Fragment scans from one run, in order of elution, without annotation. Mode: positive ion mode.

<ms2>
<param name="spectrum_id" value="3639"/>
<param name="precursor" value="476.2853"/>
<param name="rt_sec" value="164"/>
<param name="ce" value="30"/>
<mz_array>59.060 88.112 97.064 169.086 231.033</mz_array>
<intensity_array>915 999 761 702 626</intensity_array>
</ms2>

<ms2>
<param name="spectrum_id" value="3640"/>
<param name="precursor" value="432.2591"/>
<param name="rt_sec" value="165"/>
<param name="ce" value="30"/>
<mz_array>88.112 119.086 135.080 144.972</mz_array>
<intensity_array>999 611 310 260</intensity_array>
</ms2>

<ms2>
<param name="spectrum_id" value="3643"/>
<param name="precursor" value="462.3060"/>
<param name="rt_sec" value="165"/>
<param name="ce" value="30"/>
<mz_array>52.965 88.112 95.085 99.044 101.059 102.127</mz_array>
<intensity_array>524 999 545 896 503 685</intensity_array>
</ms2>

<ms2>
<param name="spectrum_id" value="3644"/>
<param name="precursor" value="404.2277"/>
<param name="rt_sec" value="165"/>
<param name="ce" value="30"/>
<mz_array>88.112 97.065 99.044 229.236 292.918</mz_array>
<intensity_array>999 637 516 517 525</intensity_array>
</ms2>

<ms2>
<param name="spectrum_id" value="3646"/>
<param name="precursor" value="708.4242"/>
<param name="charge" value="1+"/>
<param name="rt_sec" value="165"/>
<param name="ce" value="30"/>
<mz_array>74.572 86.096 115.076 135.371 184.073</mz_array>
<intensity_array>30 34 33 31 999</intensity_array>
</ms2>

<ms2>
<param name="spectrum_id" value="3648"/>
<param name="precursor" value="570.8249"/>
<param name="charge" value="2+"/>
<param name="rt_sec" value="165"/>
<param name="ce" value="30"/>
<mz_array>123.116 133.085 159.065 177.112 202.109 216.123 217.126 242.139 256.156 284.446 288.946 346.151 356.708 360.166 371.228 405.254 463.766 464.266 499.303 570.829 629.331 843.454</mz_array>
<intensity_array>330 360 72 128 118 999 102 83 107 63 73 202 189 94 117 85 277 145 90 301 123 251</intensity_array>
</ms2>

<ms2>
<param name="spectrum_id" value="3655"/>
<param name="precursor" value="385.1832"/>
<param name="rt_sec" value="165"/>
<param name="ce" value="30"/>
<mz_array>103.054</mz_array>
<intensity_array>999</intensity_array>
</ms2>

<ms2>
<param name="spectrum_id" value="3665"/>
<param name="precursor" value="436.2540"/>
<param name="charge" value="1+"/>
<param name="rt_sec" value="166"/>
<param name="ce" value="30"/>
<mz_array>51.037 56.921 74.096 101.059 107.037 114.886 272.095 302.140</mz_array>
<intensity_array>568 585 999 576 523 577 542 639</intensity_array>
</ms2>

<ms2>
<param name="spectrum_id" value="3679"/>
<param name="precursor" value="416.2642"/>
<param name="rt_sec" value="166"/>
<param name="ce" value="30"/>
<mz_array>88.112 119.085 120.089 163.149</mz_array>
<intensity_array>999 692 450 300</intensity_array>
</ms2>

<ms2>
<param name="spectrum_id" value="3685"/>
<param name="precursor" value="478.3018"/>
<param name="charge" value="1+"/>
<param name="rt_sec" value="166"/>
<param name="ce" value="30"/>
<mz_array>51.790 62.825 95.457 180.653 199.654 276.298 337.270 413.272</mz_array>
<intensity_array>612 616 586 627 666 634 999 666</intensity_array>
</ms2>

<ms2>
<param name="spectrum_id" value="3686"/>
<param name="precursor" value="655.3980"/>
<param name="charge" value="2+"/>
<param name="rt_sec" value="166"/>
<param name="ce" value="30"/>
<mz_array>151.976 159.064 179.411 184.074 184.169 237.089 241.156 287.459 352.090 360.165 655.395 920.172</mz_array>
<intensity_array>166 189 140 426 302 165 136 145 150 548 999 212</intensity_array>
</ms2>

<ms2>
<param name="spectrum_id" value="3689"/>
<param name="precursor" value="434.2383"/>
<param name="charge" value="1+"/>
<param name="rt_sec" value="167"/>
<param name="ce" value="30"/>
<mz_array>88.112 97.065 99.044 113.060</mz_array>
<intensity_array>999 482 452 440</intensity_array>
</ms2>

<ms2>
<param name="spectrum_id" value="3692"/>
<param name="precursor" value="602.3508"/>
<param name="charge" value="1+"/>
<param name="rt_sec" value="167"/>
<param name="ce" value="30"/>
<mz_array>64.897 69.034 119.085 120.089 133.065 171.048 188.792 189.057 271.137 289.146 557.291 580.736</mz_array>
<intensity_array>21 27 999 29 70 33 22 30 71 21 32 21</intensity_array>
</ms2>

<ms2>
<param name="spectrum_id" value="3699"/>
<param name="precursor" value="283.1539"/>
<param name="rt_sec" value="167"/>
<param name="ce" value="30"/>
<mz_array>62.060 109.101 123.080</mz_array>
<intensity_array>999 857 936</intensity_array>
</ms2>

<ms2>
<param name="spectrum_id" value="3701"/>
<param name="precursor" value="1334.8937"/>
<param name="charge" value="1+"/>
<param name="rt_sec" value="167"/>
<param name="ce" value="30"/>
<mz_array>166.159 184.169 192.042 202.108 285.181 385.270 422.116 432.884 467.352 533.569 668.451 750.529 951.611 1033.706 1334.896</mz_array>
<intensity_array>85 244 50 63 63 160 47 53 138 42 101 70 84 91 999</intensity_array>
</ms2>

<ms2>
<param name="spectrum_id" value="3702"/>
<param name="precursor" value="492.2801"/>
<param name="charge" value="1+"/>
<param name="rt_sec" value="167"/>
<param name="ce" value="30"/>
<mz_array>59.871 74.096 82.490</mz_array>
<intensity_array>833 873 999</intensity_array>
</ms2>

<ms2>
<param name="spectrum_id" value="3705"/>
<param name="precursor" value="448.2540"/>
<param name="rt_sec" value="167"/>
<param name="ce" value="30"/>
<mz_array>88.112 99.044 112.072 142.288</mz_array>
<intensity_array>999 368 301 264</intensity_array>
</ms2>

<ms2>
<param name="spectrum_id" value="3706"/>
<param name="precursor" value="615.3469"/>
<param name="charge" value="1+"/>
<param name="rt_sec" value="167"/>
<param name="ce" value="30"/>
<mz_array>78.554 80.526 89.060 89.151 133.086 274.948</mz_array>
<intensity_array>292 321 999 288 798 273</intensity_array>
</ms2>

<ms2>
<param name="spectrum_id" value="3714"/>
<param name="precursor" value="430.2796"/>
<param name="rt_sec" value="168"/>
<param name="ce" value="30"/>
<mz_array>88.112 177.884 314.354</mz_array>
<intensity_array>999 370 371</intensity_array>
</ms2>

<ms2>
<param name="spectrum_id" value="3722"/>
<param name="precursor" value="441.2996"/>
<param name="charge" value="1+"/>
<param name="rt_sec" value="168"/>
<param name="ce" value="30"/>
<mz_array>109.101 149.132 151.147 167.145 195.139 367.223</mz_array>
<intensity_array>356 518 327 430 999 356</intensity_array>
</ms2>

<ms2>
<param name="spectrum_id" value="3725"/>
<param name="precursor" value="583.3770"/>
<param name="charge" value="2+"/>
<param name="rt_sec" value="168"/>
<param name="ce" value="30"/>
<mz_array>123.117 128.107 166.159 184.169 202.107 216.123 217.126 284.185 285.182 298.201 325.722 334.728 335.229 367.259 375.767 376.268 385.270 391.744 432.782 433.284 476.317 476.819 485.286 486.289 499.300 567.363 583.377 585.375 699.406 768.463 769.468 868.552 869.559 911.587 982.583 983.586</mz_array>
<intensity_array>280 47 70 31 205 391 27 113 84 112 46 174 53 29 211 85 72 29 91 49 415 178 136 26 51 70 999 93 38 103 40 126 57 28 238 121</intensity_array>
</ms2>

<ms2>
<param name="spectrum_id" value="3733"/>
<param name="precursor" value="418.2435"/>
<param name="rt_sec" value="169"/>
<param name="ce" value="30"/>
<mz_array>63.322 88.112 103.737 106.562 115.076 126.098 310.609</mz_array>
<intensity_array>730 999 783 662 790 675 716</intensity_array>
</ms2>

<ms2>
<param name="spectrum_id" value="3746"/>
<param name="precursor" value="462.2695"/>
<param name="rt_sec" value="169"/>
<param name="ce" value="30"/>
<mz_array>88.112 181.918 276.072 310.267</mz_array>
<intensity_array>999 390 373 396</intensity_array>
</ms2>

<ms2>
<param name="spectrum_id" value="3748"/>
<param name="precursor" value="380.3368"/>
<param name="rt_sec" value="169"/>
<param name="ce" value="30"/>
<mz_array>57.070 85.101 89.060 97.065 99.044 113.060 172.865 184.075 188.075 195.122</mz_array>
<intensity_array>964 999 955 704 809 633 635 606 583 929</intensity_array>
</ms2>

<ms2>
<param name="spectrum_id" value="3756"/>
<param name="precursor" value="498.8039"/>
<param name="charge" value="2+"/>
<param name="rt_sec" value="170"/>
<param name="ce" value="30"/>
<mz_array>123.117 159.065 170.471 202.107 216.123 237.073 284.186 284.683 285.187 291.193 391.745 392.246 485.287 498.802 699.408</mz_array>
<intensity_array>368 142 85 157 999 86 123 222 128 91 373 302 166 507 276</intensity_array>
</ms2>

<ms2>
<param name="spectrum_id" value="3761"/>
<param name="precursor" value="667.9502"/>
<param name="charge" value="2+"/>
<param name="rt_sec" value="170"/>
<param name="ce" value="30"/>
<mz_array>166.158 184.073 184.170 202.107 284.184 302.196 375.765 385.270 476.314 476.823 485.286 517.352 517.861 617.905 667.951 768.469 847.624 868.550 1151.720 1152.729</mz_array>
<intensity_array>34 393 145 77 46 51 70 85 92 39 59 213 39 71 999 45 32 85 151 96</intensity_array>
</ms2>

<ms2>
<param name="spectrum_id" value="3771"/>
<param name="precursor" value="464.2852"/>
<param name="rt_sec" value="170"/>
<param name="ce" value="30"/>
<mz_array>88.112 97.065 113.059 123.080 166.134 187.203</mz_array>
<intensity_array>999 905 709 702 669 632</intensity_array>
</ms2>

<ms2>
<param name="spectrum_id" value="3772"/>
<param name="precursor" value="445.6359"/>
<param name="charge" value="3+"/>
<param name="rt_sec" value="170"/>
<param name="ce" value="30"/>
<mz_array>150.863 184.072 202.107 334.041 334.728 335.230 445.633 576.376 585.379</mz_array>
<intensity_array>644 746 735 621 922 855 999 652 887</intensity_array>
</ms2>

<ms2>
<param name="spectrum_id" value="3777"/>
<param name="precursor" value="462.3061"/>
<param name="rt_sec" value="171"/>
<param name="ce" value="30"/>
<mz_array>59.061 64.020 77.991 88.112 97.064 102.128 273.214</mz_array>
<intensity_array>648 561 615 999 640 550 663</intensity_array>
</ms2>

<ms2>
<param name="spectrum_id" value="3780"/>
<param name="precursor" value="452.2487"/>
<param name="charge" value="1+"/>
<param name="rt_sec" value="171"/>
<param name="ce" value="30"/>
<mz_array>131.244 136.205 287.410 398.761</mz_array>
<intensity_array>807 900 949 999</intensity_array>
</ms2>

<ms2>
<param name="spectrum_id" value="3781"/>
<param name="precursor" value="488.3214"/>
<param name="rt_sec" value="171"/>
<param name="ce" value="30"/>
<mz_array>88.112 120.966 164.009 325.273 373.871 445.238</mz_array>
<intensity_array>718 999 861 900 527 733</intensity_array>
</ms2>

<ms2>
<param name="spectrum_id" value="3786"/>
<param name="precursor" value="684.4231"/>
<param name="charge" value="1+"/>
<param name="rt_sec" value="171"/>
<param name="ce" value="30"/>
<mz_array>184.052 184.073 196.929</mz_array>
<intensity_array>38 999 26</intensity_array>
</ms2>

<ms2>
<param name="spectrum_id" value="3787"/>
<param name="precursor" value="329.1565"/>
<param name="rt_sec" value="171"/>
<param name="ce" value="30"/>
<mz_array>52.149 72.349 85.489 99.489 102.674 114.556 149.132 153.368 199.339 250.033</mz_array>
<intensity_array>921 999 807 813 940 860 886 939 826 910</intensity_array>
</ms2>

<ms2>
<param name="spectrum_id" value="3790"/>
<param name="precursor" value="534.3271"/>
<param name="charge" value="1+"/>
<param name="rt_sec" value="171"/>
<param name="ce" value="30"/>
<mz_array>88.112 115.076 116.078 184.074</mz_array>
<intensity_array>431 338 319 999</intensity_array>
</ms2>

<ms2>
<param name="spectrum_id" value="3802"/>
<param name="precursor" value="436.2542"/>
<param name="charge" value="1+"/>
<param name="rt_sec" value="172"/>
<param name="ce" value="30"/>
<mz_array>80.093 97.065 222.003</mz_array>
<intensity_array>782 999 741</intensity_array>
</ms2>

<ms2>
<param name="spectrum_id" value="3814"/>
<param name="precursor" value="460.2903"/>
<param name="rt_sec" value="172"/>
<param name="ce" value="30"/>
<mz_array>55.991 57.678 62.251 68.514 88.112 119.085 161.415 214.647</mz_array>
<intensity_array>242 246 243 250 681 999 220 205</intensity_array>
</ms2>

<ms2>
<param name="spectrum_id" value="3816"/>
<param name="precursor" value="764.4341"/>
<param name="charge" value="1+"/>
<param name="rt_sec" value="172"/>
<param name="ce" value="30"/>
<mz_array>115.842 184.052 184.073 358.968 504.515 674.405</mz_array>
<intensity_array>27 37 999 26 31 61</intensity_array>
</ms2>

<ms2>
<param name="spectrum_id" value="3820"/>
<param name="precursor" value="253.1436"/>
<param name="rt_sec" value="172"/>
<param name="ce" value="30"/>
<mz_array>66.032 139.882 149.133 205.825 214.054 226.184 235.047 249.857</mz_array>
<intensity_array>731 782 999 902 875 769 867 787</intensity_array>
</ms2>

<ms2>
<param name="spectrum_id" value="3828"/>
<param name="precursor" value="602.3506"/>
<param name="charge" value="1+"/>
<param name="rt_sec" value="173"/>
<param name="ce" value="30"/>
<mz_array>111.044 119.085 129.055 133.064 171.047 185.100 189.058 271.137 557.290</mz_array>
<intensity_array>21 999 26 67 22 30 22 90 27</intensity_array>
</ms2>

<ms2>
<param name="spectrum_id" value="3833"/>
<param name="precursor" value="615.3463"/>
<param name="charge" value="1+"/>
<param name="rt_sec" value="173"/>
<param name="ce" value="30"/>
<mz_array>72.637 77.597 81.606 89.060 105.417 133.085 177.110</mz_array>
<intensity_array>207 207 219 999 206 549 375</intensity_array>
</ms2>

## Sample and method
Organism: Caenorhabditis elegans
Instrument: Thermo Orbitrap ID-X Tribrid
Time: day 1 adult
Genotype: osm-8(dr170) mutant
Medium: NGM plates with OP50, 51 mM NaCl
Method: positive mode lipidomics, C18
Material: whole worms (day 1 adults)
Sample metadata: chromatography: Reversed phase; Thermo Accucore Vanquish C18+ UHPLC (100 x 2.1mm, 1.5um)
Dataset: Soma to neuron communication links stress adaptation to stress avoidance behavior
